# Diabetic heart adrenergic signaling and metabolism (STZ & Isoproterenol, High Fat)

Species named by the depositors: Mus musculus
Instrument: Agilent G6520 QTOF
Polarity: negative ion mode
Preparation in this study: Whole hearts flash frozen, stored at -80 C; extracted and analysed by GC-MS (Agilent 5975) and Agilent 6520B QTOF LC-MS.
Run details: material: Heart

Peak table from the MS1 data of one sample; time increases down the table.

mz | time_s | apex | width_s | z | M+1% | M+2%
135.896 | 1928 | 7.5e2 | 33 | - | - | -
329.288 | 1928 | 6.5e2 | 34 | - | - | -
130.993 | 1929 | 6.4e2 | 20 | - | - | -
260.918 | 1930 | 8.3e2 | 16 | - | - | -
230.988 | 1930 | 7.1e2 | 15 | - | - | -
293.180 | 1931 | 6.5e2 | 28 | - | - | -
259.922 | 1932 | 1.2e3 | 70 | - | - | -
465.135 | 1932 | 9.8e2 | 20 | - | - | -
120.040 | 1933 | 1.0e3 | 15 | - | - | -
314.904 | 1933 | 8.3e2 | 16 | - | - | -
330.922 | 1934 | 1.1e3 | 19 | - | - | -
744.952 | 1935 | 6.2e2 | 64 | - | - | -
325.026 | 1936 | 1.3e3 | 70 | - | - | -
275.107 | 1936 | 1.0e3 | 18 | - | - | -
635.211 | 1936 | 7.1e2 | 6 | - | - | -
256.235 | 1936 | 6.2e2 | 19 | - | - | -
671.464 | 1936 | 6.0e2 | 16 | - | - | -
311.912 | 1937 | 7.5e2 | 9 | - | - | -
345.090 | 1937 | 6.5e2 | 15 | - | - | -
442.137 | 1939 | 9.0e2 | 110 | - | - | -
280.986 | 1939 | 6.1e2 | 5 | - | - | -
443.130 | 1940 | 1.1e3 | 13 | - | - | -
367.245 | 1940 | 7.2e2 | 16 | - | - | -
263.006 | 1941 | 9.8e2 | 19 | - | - | -
288.913 | 1941 | 8.0e2 | 13 | - | - | -
174.061 | 1941 | 7.0e2 | 38 | - | - | -
174.955 | 1942 | 7.0e2 | 15 | - | - | -
247.050 | 1943 | 1.4e3 | 9 | - | - | -
177.044 | 1943 | 8.7e2 | 18 | - | - | -
120.037 | 1943 | 8.7e2 | 73 | - | - | -
141.016 | 1943 | 6.6e2 | 51 | - | - | -
406.161 | 1944 | 1.2e3 | 22 | - | - | -
332.269 | 1944 | 7.9e2 | 11 | - | - | -
380.976 | 1945 | 7.8e2 | 44 | - | - | -
249.033 | 1946 | 6.9e2 | 18 | - | - | -
293.176 | 1947 | 6.0e2 | 12 | - | - | -
288.907 | 1948 | 8.3e2 | 12 | - | - | -
285.100 | 1949 | 1.1e3 | 71 | - | - | -
242.960 | 1949 | 6.0e2 | 7 | - | - | -
422.233 | 1950 | 9.8e2 | 8 | - | - | -
